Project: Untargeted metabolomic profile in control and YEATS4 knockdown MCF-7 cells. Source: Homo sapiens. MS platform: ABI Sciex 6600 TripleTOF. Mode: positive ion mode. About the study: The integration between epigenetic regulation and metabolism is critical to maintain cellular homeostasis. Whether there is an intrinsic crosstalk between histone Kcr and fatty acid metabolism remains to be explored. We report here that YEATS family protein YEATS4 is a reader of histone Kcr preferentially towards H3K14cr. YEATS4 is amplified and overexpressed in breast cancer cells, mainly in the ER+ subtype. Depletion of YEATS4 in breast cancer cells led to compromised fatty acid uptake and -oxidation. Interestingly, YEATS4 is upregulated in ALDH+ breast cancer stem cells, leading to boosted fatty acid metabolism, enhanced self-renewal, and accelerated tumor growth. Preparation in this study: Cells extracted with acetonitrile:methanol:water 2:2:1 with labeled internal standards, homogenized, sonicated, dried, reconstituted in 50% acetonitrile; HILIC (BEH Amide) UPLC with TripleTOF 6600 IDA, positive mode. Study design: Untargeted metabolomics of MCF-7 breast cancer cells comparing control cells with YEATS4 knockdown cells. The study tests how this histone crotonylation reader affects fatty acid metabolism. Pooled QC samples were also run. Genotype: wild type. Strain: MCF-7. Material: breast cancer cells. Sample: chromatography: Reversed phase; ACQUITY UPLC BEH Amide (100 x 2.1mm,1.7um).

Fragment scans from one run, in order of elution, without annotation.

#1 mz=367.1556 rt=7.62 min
184.0793 / 999
104.1093 / 151
86.0988 / 41
125.0032 / 18

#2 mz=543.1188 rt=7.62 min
184.0793 / 999
104.1093 / 191
222.0398 / 84
125.0032 / 47
86.0988 / 41
369.0922 / 11

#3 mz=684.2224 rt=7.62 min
543.1162 / 999
429.1154 / 833
341.0325 / 500
184.0831 / 333
325.1238 / 333
355.0826 / 333
414.0647 / 333
469.5668 / 333
489.0574 / 333
510.1594 / 333
163.0647 / 166
186.0849 / 166
194.7824 / 166
216.0765 / 166

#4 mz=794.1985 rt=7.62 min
367.1535 / 999
184.0755 / 321
104.1151 / 64
120.0827 / 64
368.1613 / 64
389.1400 / 64
595.0818 / 64
687.0289 / 64
777.1834 / 64
192.7772 / 32
198.0955 / 32
205.9433 / 32
258.8547 / 32
271.1832 / 32

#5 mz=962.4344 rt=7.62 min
962.4368 / 999
528.2032 / 92
184.0793 / 74
367.1508 / 55
435.2332 / 55
800.3835 / 55
74.9022 / 37
149.0341 / 37
168.0683 / 37
204.0941 / 37
272.0216 / 37
366.1605 / 37
381.1884 / 37
525.1843 / 37

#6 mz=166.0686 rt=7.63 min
86.0988 / 999
71.0748 / 919
84.0005 / 441
120.0827 / 341
112.0116 / 213
83.0001 / 169
103.0566 / 169
56.0513 / 128
58.0671 / 128
59.0760 / 128
77.0421 / 128
121.0378 / 128
80.9781 / 84
102.0149 / 84

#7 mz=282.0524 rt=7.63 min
162.9517 / 999
104.1093 / 436
184.0811 / 362
86.0988 / 347
180.9655 / 52
102.0589 / 38
118.9273 / 38
125.0016 / 38
222.9769 / 30
60.0859 / 23
71.0748 / 23
74.0617 / 23
134.1036 / 23
178.9482 / 23

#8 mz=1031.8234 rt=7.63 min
988.4691 / 999
1031.8381 / 732
367.1562 / 363
988.1642 / 363
1025.8247 / 363
1026.1848 / 363
233.1594 / 287
954.7656 / 219
1020.1610 / 219
1026.4910 / 219
162.9553 / 144
163.9597 / 144
184.0792 / 144
361.2343 / 144

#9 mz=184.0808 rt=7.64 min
125.0048 / 999
86.0988 / 871
98.9873 / 683
71.0748 / 310
45.0353 / 150
60.0827 / 140
104.1107 / 70
166.0701 / 42
184.0811 / 34
80.9768 / 27
56.0513 / 25
58.0671 / 12

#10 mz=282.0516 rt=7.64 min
86.0988 / 999
125.0048 / 680
98.9873 / 575
71.0748 / 255
162.9499 / 130
60.0827 / 102
104.1093 / 97
184.0811 / 93
166.0683 / 58
80.9755 / 44
56.0492 / 35
45.0353 / 25
118.9227 / 13
58.0661 / 12

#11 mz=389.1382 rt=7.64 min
206.0623 / 999
146.9875 / 385
104.1093 / 322
152.0568 / 141
225.1310 / 129
86.1001 / 111
128.0748 / 97
273.1585 / 37
84.0829 / 36
268.0471 / 34
122.0744 / 32
81.0337 / 23
111.0454 / 17
129.0612 / 17

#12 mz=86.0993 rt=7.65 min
56.0523 / 999
71.0760 / 379
70.0654 / 175
41.0270 / 117
42.0341 / 117
86.0988 / 117
44.0262 / 58
52.9842 / 58
53.9502 / 58
56.9598 / 58
58.0661 / 58
69.0352 / 58
71.8947 / 58
75.9813 / 58

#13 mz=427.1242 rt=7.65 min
244.0499 / 999
350.0372 / 197
368.0453 / 162
86.0975 / 112
409.1122 / 74
72.0831 / 34
104.1079 / 28
198.0955 / 17
184.9708 / 16

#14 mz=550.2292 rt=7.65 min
367.1535 / 999
104.1093 / 368
184.0793 / 290
244.0499 / 26
287.1893 / 19
421.1035 / 18
198.0994 / 14
177.0358 / 14

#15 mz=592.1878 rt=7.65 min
592.1918 / 999
533.1111 / 943
367.1588 / 540
409.1065 / 390
184.0793 / 330
574.1743 / 250
515.1041 / 149
474.0327 / 137
350.0346 / 114
104.1079 / 91
456.0166 / 91
86.1027 / 46
177.0451 / 46
185.0817 / 46

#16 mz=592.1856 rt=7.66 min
592.1918 / 999
533.1176 / 827
409.1151 / 517
574.1777 / 423
184.0850 / 207
515.0850 / 207
590.3669 / 155
86.0962 / 103
287.0179 / 103
350.0398 / 103
421.4641 / 103
471.5514 / 103
474.0572 / 103
198.0856 / 52

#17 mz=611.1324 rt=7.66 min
184.0793 / 999
187.1523 / 35
177.0395 / 30
356.0790 / 29
421.0891 / 25
86.0988 / 20
206.0684 / 16
281.0634 / 16
475.1196 / 16
145.0651 / 12
355.0905 / 12
550.1642 / 12

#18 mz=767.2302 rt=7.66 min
184.0812 / 999
86.0949 / 16
125.0032 / 16
132.8388 / 16
367.1535 / 16
376.8054 / 16
653.8949 / 16
723.3497 / 16
767.2404 / 16

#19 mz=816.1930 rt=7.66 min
367.1481 / 999
184.0812 / 354
469.1223 / 270
104.1108 / 189
389.1400 / 189
261.0730 / 95
401.1917 / 95
430.2632 / 95
552.4312 / 95
813.6300 / 95
190.8231 / 47
195.0179 / 47
196.9933 / 47
197.2538 / 47

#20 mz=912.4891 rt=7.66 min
912.4922 / 999
367.1481 / 37
184.0850 / 30
316.1251 / 30
227.0772 / 22
112.0696 / 15
191.0522 / 15
198.0381 / 15
284.1347 / 15
387.1714 / 15
429.2930 / 15
501.2251 / 15
557.2875 / 15
573.2587 / 15

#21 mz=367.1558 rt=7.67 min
184.0811 / 999
104.1107 / 162
86.0987 / 41
125.0032 / 20

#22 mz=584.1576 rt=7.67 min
184.0811 / 999
455.1105 / 348
509.1216 / 325
584.1547 / 250
305.0370 / 226
380.0695 / 146
104.1107 / 142
231.0525 / 113
211.0263 / 102
235.0300 / 71
86.0987 / 62
277.0605 / 62
434.0873 / 43
355.0903 / 42

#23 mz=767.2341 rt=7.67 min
184.0792 / 999
455.1135 / 76
584.1649 / 32
509.1153 / 31
380.0640 / 24
723.3607 / 24
86.0961 / 19
211.0263 / 19
235.0322 / 19
305.0346 / 19
367.1721 / 19
679.3769 / 19
70.0724 / 12
125.0063 / 12

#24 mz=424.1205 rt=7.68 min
259.0490 / 999
192.0402 / 783
214.0237 / 396
260.0339 / 187
156.0161 / 181
349.0858 / 169
241.0381 / 126
295.0734 / 125
277.0652 / 115
174.0268 / 101
162.0272 / 75
232.0362 / 72
130.0513 / 61
84.0481 / 55

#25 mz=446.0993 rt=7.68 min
317.0526 / 999
259.0423 / 391
278.0837 / 286
279.0665 / 282
104.1078 / 264
192.0383 / 235
214.0237 / 216
427.9980 / 206
260.0294 / 193
184.0715 / 164
389.0788 / 127
221.0586 / 118
296.1003 / 118
349.0806 / 118

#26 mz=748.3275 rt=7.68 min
204.0919 / 999
546.2186 / 841
528.2191 / 676
366.1495 / 485
184.0773 / 395
384.1656 / 363
185.0969 / 338
730.3208 / 309
731.3048 / 251
138.0643 / 151
221.1213 / 151
446.0982 / 151
569.2378 / 151
650.1660 / 151

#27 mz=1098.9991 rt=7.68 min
1098.9863 / 999
367.1694 / 30
1095.4065 / 30
159.8948 / 20
343.2159 / 20
403.2349 / 20
438.7231 / 20
512.5934 / 20
528.2255 / 20
588.0947 / 20
643.3967 / 20
643.8887 / 20
748.3917 / 20
815.4907 / 20

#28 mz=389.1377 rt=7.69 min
206.0645 / 999
146.9859 / 465
104.1094 / 314
152.0604 / 196
225.1353 / 182
84.0843 / 65
86.1014 / 65
122.0730 / 65
128.0781 / 65
273.1588 / 65
96.0480 / 43
161.0004 / 43
371.1446 / 43
81.0376 / 22

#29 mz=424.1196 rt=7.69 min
259.0494 / 999
192.0405 / 871
214.0239 / 546
260.0320 / 227
349.0836 / 202
156.0163 / 181
241.0363 / 172
295.0714 / 166
277.0608 / 149
174.0251 / 95
232.0343 / 92
231.0506 / 88
130.0531 / 68
162.0274 / 57

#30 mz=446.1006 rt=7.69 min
259.0471 / 999
446.0988 / 707
317.0505 / 684
192.0385 / 462
214.0219 / 263
279.0692 / 174
349.0784 / 172
296.0982 / 145
260.0275 / 138
156.0180 / 116
278.0840 / 116
221.0547 / 92
241.0406 / 92
277.0655 / 92

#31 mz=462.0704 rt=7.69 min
184.0756 / 999
341.0275 / 813
346.0444 / 714
312.0630 / 412
446.1047 / 412
185.9987 / 309
295.0593 / 206
304.0368 / 206
317.0605 / 206
384.8688 / 206
411.1161 / 206
429.1099 / 206
42.0478 / 103
131.8914 / 103

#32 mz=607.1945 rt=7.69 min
184.0794 / 999
86.0975 / 16
346.0548 / 16
104.1166 / 10
125.0096 / 10
341.0249 / 10
389.1264 / 10
509.1159 / 10

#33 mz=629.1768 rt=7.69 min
206.0605 / 999
184.0775 / 462
146.9893 / 54
531.0918 / 41
86.1001 / 27
177.0396 / 27
195.1574 / 27
274.1003 / 27
457.3204 / 27
574.8047 / 27
589.0842 / 27
60.9288 / 14
97.9901 / 14
104.1108 / 14

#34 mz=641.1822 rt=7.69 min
641.1749 / 999
512.1328 / 778
566.1578 / 456
437.0943 / 260
355.0855 / 257
409.0983 / 246
206.0605 / 167
231.0506 / 133
336.1014 / 133
362.0551 / 133
184.0794 / 100
340.0706 / 100
538.1562 / 100
84.0456 / 67

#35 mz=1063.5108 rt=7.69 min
512.1265 / 999
566.1512 / 999
641.1821 / 999
811.8717 / 999
899.5781 / 999
937.7593 / 999
1055.0499 / 999
210.8510 / 500
227.0117 / 500
229.9731 / 500
235.8821 / 500
236.8739 / 500
327.1035 / 500
327.7113 / 500

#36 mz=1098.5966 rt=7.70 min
1098.5963 / 999
1063.4890 / 123
1064.0253 / 85
116.0742 / 34
184.0832 / 34
464.7587 / 34
892.4434 / 34
1094.9985 / 34
348.0184 / 17
357.1939 / 17
504.4462 / 17
511.2077 / 17
523.1865 / 17
533.3127 / 17

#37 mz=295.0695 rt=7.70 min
104.1094 / 999
184.0813 / 999
242.9273 / 999
86.0988 / 500
136.9439 / 500
140.0216 / 500
156.0215 / 500
174.0307 / 500
175.0166 / 500
189.0471 / 500
192.0463 / 500
214.0219 / 500
228.2161 / 500
241.0428 / 500

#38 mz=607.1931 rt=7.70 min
184.0794 / 999
86.0975 / 22

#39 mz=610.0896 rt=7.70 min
184.0775 / 999
355.0855 / 413
221.0986 / 98
281.0613 / 98
572.2131 / 73
67.0990 / 49
73.0445 / 49
147.0711 / 49
185.0818 / 49
206.0625 / 49
384.0035 / 49
498.0307 / 49
160.9398 / 24
174.8288 / 24

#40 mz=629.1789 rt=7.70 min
206.0625 / 999
184.0794 / 161
629.1750 / 61
146.9842 / 55
355.0908 / 17
86.1001 / 11
308.1084 / 11
367.1510 / 11
389.1430 / 11
433.1163 / 11
446.0988 / 11
452.1119 / 11
482.0312 / 11
493.1501 / 11

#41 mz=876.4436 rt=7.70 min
876.4485 / 999
859.4113 / 66
206.0665 / 31
858.4557 / 25
184.0813 / 19
367.1537 / 12
377.7447 / 12
514.2819 / 12
668.7091 / 12
705.0411 / 12
858.2169 / 12
209.9561 / 6
222.1049 / 6
223.0085 / 6

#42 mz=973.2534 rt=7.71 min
666.1494 / 999
973.2585 / 537
876.4526 / 404
550.2338 / 346
649.1352 / 245
956.2346 / 148
367.1483 / 111
374.1831 / 111
627.3398 / 111
184.0851 / 74
258.2831 / 74
389.1375 / 74
650.3783 / 74
652.4407 / 74

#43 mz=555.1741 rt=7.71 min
297.0832 / 999
426.1281 / 474
231.0463 / 360
555.1797 / 321
184.0832 / 257
351.1031 / 257
409.1096 / 192
104.1094 / 128
177.0209 / 128
189.1070 / 128
199.0799 / 128
209.0123 / 128
211.0327 / 128
256.1149 / 128

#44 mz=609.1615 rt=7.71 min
184.0774 / 999
186.0831 / 178
185.0894 / 107
177.0396 / 71
254.0902 / 71
286.0617 / 71
297.0760 / 71
308.0984 / 71
340.0679 / 71
367.1563 / 71
368.7307 / 71
462.0841 / 71
468.0821 / 71
512.0341 / 71

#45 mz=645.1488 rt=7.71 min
222.0357 / 999
516.1096 / 405
184.0793 / 293
627.1356 / 220
86.0949 / 147
104.1151 / 147
231.0591 / 147
251.2264 / 147
367.1537 / 147
387.0609 / 147
642.3960 / 147
180.9202 / 73
186.1463 / 73
192.0521 / 73

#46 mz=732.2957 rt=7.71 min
327.1340 / 999
367.1456 / 999
388.1594 / 999
104.1065 / 666
184.0870 / 666
696.3619 / 666
714.2582 / 666
171.9475 / 333
201.0319 / 333
204.0941 / 333
213.0935 / 333
215.1315 / 333
222.0315 / 333
227.0901 / 333

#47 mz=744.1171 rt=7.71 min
622.0638 / 999
524.0772 / 537
428.0537 / 326
136.0638 / 261
184.0832 / 195
232.0964 / 195
604.0568 / 195
646.1344 / 195
70.0678 / 130
259.8461 / 130
433.3531 / 130
508.0446 / 130
541.1597 / 130
732.3130 / 130

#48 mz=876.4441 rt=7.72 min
876.4483 / 999
859.4235 / 47
184.0832 / 19
858.4432 / 19
367.1537 / 12
541.2806 / 12
569.1981 / 12
622.0217 / 12
744.4646 / 12
873.7418 / 12
190.0474 / 6
204.1885 / 6
215.0717 / 6
219.8944 / 6

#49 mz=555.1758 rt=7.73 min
297.0832 / 999
426.1339 / 385
231.0549 / 366
184.0813 / 216
555.1732 / 204
409.1039 / 175
538.1463 / 169
537.1622 / 105
351.0899 / 102
480.1477 / 95
211.0286 / 89
104.1108 / 83
265.0393 / 76
177.0340 / 73

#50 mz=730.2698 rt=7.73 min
730.2646 / 999
367.1483 / 142
184.0793 / 51
70.0678 / 28
389.1402 / 28
86.0975 / 19
91.9780 / 19
104.1094 / 19
110.9788 / 19
144.9230 / 19
183.7915 / 19
233.9800 / 19
249.1724 / 19
253.1949 / 19

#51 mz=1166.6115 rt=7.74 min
184.0793 / 999
367.1483 / 138
104.9917 / 83
311.2095 / 83
715.7313 / 83
730.2570 / 83
1163.9384 / 83
220.0820 / 55
238.1278 / 55
249.1058 / 55
268.9915 / 55
289.8846 / 55
340.3349 / 55
340.7005 / 55

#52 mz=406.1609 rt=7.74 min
148.0647 / 999
130.0547 / 495
84.0456 / 382
214.0753 / 247
102.0561 / 225
277.1122 / 155
184.0755 / 155
260.0886 / 116
242.0737 / 110
168.0738 / 68
196.0654 / 55
241.0907 / 55
259.1081 / 55
343.1225 / 41

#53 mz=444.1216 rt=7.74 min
184.0793 / 999
130.0579 / 162
346.0652 / 162
364.0768 / 162
71.9758 / 108
86.0936 / 108
125.0001 / 108
152.0708 / 108
196.1540 / 108
206.0624 / 108
248.0998 / 108
263.2485 / 108
277.1169 / 108
290.2820 / 108

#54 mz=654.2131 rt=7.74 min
654.2151 / 999
525.1556 / 336
562.1487 / 222
637.1776 / 162
171.0861 / 96
355.0880 / 74
484.1316 / 71
550.1546 / 65
636.2095 / 51
381.1145 / 41
421.1124 / 41
475.1198 / 41
619.1788 / 41
177.0359 / 30

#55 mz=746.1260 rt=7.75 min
729.1029 / 999
654.2043 / 263
70.0666 / 175
594.0472 / 144
711.0917 / 144
184.0813 / 115
302.0575 / 115
428.0536 / 115
577.1047 / 115
624.0633 / 115
320.0655 / 86
410.0424 / 86
525.1652 / 86
604.0671 / 86

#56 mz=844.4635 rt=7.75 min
844.4676 / 999
70.0678 / 122
184.0813 / 73
649.0455 / 73
86.1014 / 55
671.3391 / 55
729.1181 / 55
72.0843 / 37
104.0563 / 37
155.0855 / 37
159.0998 / 37
173.8046 / 37
181.1055 / 37
245.1380 / 37

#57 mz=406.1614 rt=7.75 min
148.0665 / 999
130.0547 / 596
84.0469 / 288
214.0775 / 251
277.1124 / 245
102.0562 / 199
168.0702 / 163
184.0756 / 127
260.0819 / 94
259.1037 / 68
196.0655 / 63
241.0909 / 42
242.0782 / 36
388.1485 / 36

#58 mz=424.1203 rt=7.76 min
259.0494 / 999
192.0386 / 932
214.0260 / 493
260.0343 / 309
349.0837 / 200
277.0609 / 180
156.0163 / 158
295.0666 / 143
241.0363 / 130
174.0271 / 113
232.0365 / 104
130.0547 / 104
84.0469 / 91
190.0243 / 68

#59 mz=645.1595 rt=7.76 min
516.1066 / 999
387.0556 / 961
645.1562 / 793
627.1499 / 301
570.1108 / 281
441.0700 / 223
498.0873 / 105
179.0518 / 68
184.0756 / 68
231.0528 / 68
192.0347 / 54
209.0063 / 41
257.0853 / 41
259.0381 / 41

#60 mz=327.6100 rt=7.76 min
84.0469 / 999
171.0826 / 606
130.0547 / 403
177.0359 / 242
140.0200 / 123
142.0361 / 100
243.0435 / 95
74.0049 / 94
76.0426 / 90
231.0507 / 85
131.0503 / 62
170.0345 / 62
235.0325 / 62
245.0677 / 62

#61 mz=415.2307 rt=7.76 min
415.2355 / 999
46.0654 / 469
88.0410 / 325
70.0655 / 244
71.0512 / 244
308.2072 / 244
84.0508 / 163
100.0445 / 163
112.0905 / 163
115.0861 / 163
130.0531 / 163
136.0655 / 163
140.1231 / 163
171.0826 / 163

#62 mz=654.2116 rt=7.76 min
654.2119 / 999
525.1623 / 330
171.0844 / 147
637.1886 / 122
562.1557 / 118
636.2063 / 115
550.1483 / 87
355.0856 / 71
508.1335 / 60
484.1349 / 60
381.1064 / 45
421.1011 / 45
177.0341 / 36
487.1018 / 36

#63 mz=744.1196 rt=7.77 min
604.0466 / 999
508.0226 / 702
622.0641 / 622
654.2263 / 551
70.0678 / 446
136.0671 / 221
72.0820 / 177
524.0775 / 177
232.0901 / 133
428.0568 / 133
490.0156 / 133
525.1655 / 133
56.0503 / 88
86.0989 / 88

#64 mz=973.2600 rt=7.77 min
956.2349 / 999
973.2456 / 709
666.1714 / 545
184.0794 / 240
72.0820 / 155
649.1354 / 155
938.2287 / 155
476.2450 / 116
70.0690 / 78
104.0506 / 78
136.0852 / 78
179.8689 / 78
236.8393 / 78
359.8284 / 78

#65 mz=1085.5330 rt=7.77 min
1085.5371 / 999
184.0756 / 276
956.2305 / 91
70.0643 / 61
172.0195 / 61
317.0431 / 61
367.1565 / 61
479.2492 / 61
666.1532 / 61
690.5963 / 61
891.5748 / 61
973.2500 / 61
973.5219 / 61
997.5177 / 61

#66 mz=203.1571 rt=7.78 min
70.0678 / 999
71.0619 / 350
88.0884 / 164
116.0727 / 146
46.0663 / 116
158.1317 / 70
162.9500 / 51
72.0820 / 42
86.0962 / 37
118.9244 / 31
125.0033 / 18
115.0876 / 15
172.1116 / 15
126.1072 / 11

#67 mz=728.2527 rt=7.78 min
70.0667 / 999
710.2339 / 360
184.0851 / 315
259.0969 / 189
277.1194 / 189
340.1354 / 189
343.1226 / 189
452.1448 / 189
469.1744 / 189
692.2296 / 189
116.0727 / 126
140.0665 / 126
158.1281 / 126
185.0856 / 126

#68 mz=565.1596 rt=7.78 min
548.1195 / 999
231.0571 / 749
436.1165 / 749
490.1151 / 749
369.0844 / 500
446.2086 / 500
508.0891 / 500
60.9080 / 250
104.1051 / 250
130.0611 / 250
140.1031 / 250
184.0661 / 250
209.0652 / 250
211.0348 / 250

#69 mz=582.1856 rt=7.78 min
582.1938 / 999
355.0934 / 681
453.1255 / 384
565.1552 / 384
184.0813 / 230
258.0641 / 230
436.1077 / 230
484.1194 / 230
490.1244 / 230
209.0652 / 153
226.0895 / 153
250.1073 / 153
309.0885 / 153
340.0732 / 153

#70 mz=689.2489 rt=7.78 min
184.0737 / 999
70.0667 / 666
116.1499 / 666
253.0810 / 666
497.9586 / 666
538.1464 / 666
582.2074 / 666
628.3575 / 666
159.0874 / 333
163.0469 / 333
165.2075 / 333
170.9998 / 333
173.1512 / 333
175.0426 / 333

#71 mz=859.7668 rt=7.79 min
859.7698 / 999
604.0500 / 569
508.0289 / 377
232.0964 / 147
622.0640 / 147
184.0813 / 117
104.1080 / 88
136.0687 / 88
490.0124 / 88
70.0655 / 59
290.7779 / 59
394.2246 / 59
433.2392 / 59
546.3047 / 59

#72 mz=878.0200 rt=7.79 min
717.9290 / 999
746.4678 / 645
573.8516 / 606
718.4299 / 579
845.5178 / 458
767.4590 / 431
373.2025 / 417
72.0844 / 390
633.3665 / 362
766.8518 / 288
860.1119 / 288
86.0962 / 230
184.0813 / 230
245.1381 / 230

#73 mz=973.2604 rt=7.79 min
956.2390 / 999
973.2586 / 641
666.1567 / 277
933.5594 / 277
649.1245 / 221
958.0695 / 221
633.3876 / 166
886.5419 / 166
933.3018 / 166
933.7999 / 166
938.2371 / 166
958.3480 / 166
958.5872 / 166
70.0655 / 111

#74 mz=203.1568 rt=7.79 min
70.0668 / 999
71.0631 / 248
116.0774 / 121
46.0664 / 120
88.0912 / 109
158.1372 / 97
72.0821 / 33
86.0977 / 13
115.0892 / 13

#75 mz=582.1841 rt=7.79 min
355.0913 / 999
70.0668 / 649
436.1172 / 520
453.1262 / 520
71.0620 / 390
184.0797 / 390
565.1760 / 390
88.0925 / 260
158.1390 / 260
209.0573 / 260
231.0531 / 260
309.0865 / 260
484.1324 / 260
547.1600 / 260

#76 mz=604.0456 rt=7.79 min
136.0657 / 999
184.0835 / 999
209.0573 / 999
330.0719 / 999
355.0781 / 999
410.0347 / 999
478.2473 / 999
582.1913 / 999
44.9939 / 500
83.0592 / 500
97.0286 / 500
241.8315 / 500
259.2014 / 500
297.7891 / 500

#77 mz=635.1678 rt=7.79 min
635.1653 / 999
506.1182 / 365
617.1603 / 62
278.0892 / 42
573.1456 / 42
296.0963 / 31
362.0610 / 31
377.0818 / 31
449.0965 / 21
488.1017 / 21
560.1390 / 21
618.1173 / 21
51.9552 / 10
54.9927 / 10

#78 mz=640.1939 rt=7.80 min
635.1653 / 999
428.0573 / 790
136.0624 / 488
355.0913 / 488
506.1213 / 366
511.1418 / 366
524.0846 / 366
622.1981 / 366
623.1906 / 366
163.0633 / 244
232.0925 / 244
421.1016 / 244
484.1324 / 244
503.1032 / 244

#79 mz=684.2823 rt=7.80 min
163.0651 / 999
325.1194 / 941
145.0553 / 296
429.1047 / 296
640.2013 / 237
127.0418 / 178
85.0343 / 119
93.9293 / 119
221.0947 / 119
271.0820 / 119
289.1056 / 119
355.0807 / 119
511.1418 / 119
524.0717 / 119

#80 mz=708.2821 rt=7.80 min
204.0945 / 999
325.1295 / 344
126.0569 / 229
184.0797 / 229
222.0968 / 229
231.9170 / 229
366.1613 / 229
384.1721 / 229
389.1242 / 229
528.2141 / 229
667.3589 / 229
690.2501 / 229
137.8897 / 115
138.0565 / 115

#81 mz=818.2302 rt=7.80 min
604.0543 / 999
206.0608 / 350
508.0233 / 274
622.0474 / 247
184.0816 / 171
136.0640 / 113
635.1618 / 90
744.1132 / 90
232.0904 / 68
410.0347 / 68
490.0007 / 68
524.0717 / 68
70.0656 / 45
146.9879 / 45

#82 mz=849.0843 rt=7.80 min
849.0780 / 999
818.2484 / 174
184.0816 / 94
70.0668 / 62
155.0840 / 62
206.0668 / 62
342.9851 / 62
726.0526 / 62
744.3777 / 62
139.0325 / 31
178.0342 / 31
181.0472 / 31
225.8575 / 31
243.1139 / 31

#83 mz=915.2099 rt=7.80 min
712.1277 / 999
308.0990 / 288
583.0699 / 76
915.2176 / 71
849.0862 / 29
179.0558 / 24
184.0759 / 18
849.4180 / 18
44.9788 / 12
70.0715 / 12
338.9757 / 12
353.1845 / 12
402.1953 / 12
420.1389 / 12

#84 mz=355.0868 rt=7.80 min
131.0505 / 999
243.9539 / 999
244.1471 / 999
245.1869 / 999
337.0482 / 999
58.0212 / 500
84.0831 / 500
102.1003 / 500
159.8312 / 500
177.0493 / 500
184.0797 / 500
186.0891 / 500
207.1132 / 500
235.0436 / 500

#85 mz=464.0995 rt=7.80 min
252.0829 / 999
234.0686 / 27
206.0789 / 18
136.0673 / 14
464.1052 / 13
192.0622 / 12

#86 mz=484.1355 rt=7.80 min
252.0807 / 999
355.0860 / 952
177.0399 / 675
235.0285 / 476
231.0510 / 402
130.0565 / 271
209.0106 / 236
211.0269 / 180
409.1018 / 165
131.0505 / 132
199.0763 / 99
145.0671 / 66
179.0558 / 66
181.0529 / 66

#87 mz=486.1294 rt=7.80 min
274.0634 / 999
136.0657 / 478
265.0695 / 478
357.0963 / 478
235.0264 / 359
237.0235 / 359
355.0913 / 359
130.0517 / 239
156.0148 / 239
177.0399 / 239
211.0310 / 239
213.0221 / 239
231.0510 / 239
293.0643 / 239

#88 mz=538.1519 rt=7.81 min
231.0531 / 999
538.1537 / 415
409.1018 / 369
265.0420 / 222
288.0790 / 222
130.0533 / 148
170.1374 / 148
199.0743 / 148
281.0617 / 148
283.0514 / 148
293.0667 / 148
439.9762 / 148
44.0533 / 74
86.0977 / 74

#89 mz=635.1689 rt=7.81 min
635.1689 / 999
506.1182 / 274
362.0583 / 38
617.1464 / 36
377.0764 / 34
278.0915 / 9
296.0938 / 8
488.1079 / 8
560.1357 / 8
618.1522 / 8
221.0571 / 6
279.0626 / 6
449.0965 / 6

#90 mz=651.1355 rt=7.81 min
651.1393 / 999
635.1653 / 612
506.1213 / 171
522.0853 / 124
633.1269 / 76
344.0322 / 45
576.1103 / 33
617.1568 / 33
362.0717 / 25
378.0376 / 25
70.0668 / 17
312.0635 / 17
346.0475 / 17
377.0737 / 17

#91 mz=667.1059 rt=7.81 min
667.1084 / 999
651.1357 / 275
538.0560 / 169
649.0933 / 127
288.0790 / 96
362.0316 / 96
393.9992 / 96
592.0769 / 96
360.0075 / 77
231.0531 / 58
435.0231 / 58
45.0618 / 38
163.0723 / 38
184.0816 / 38
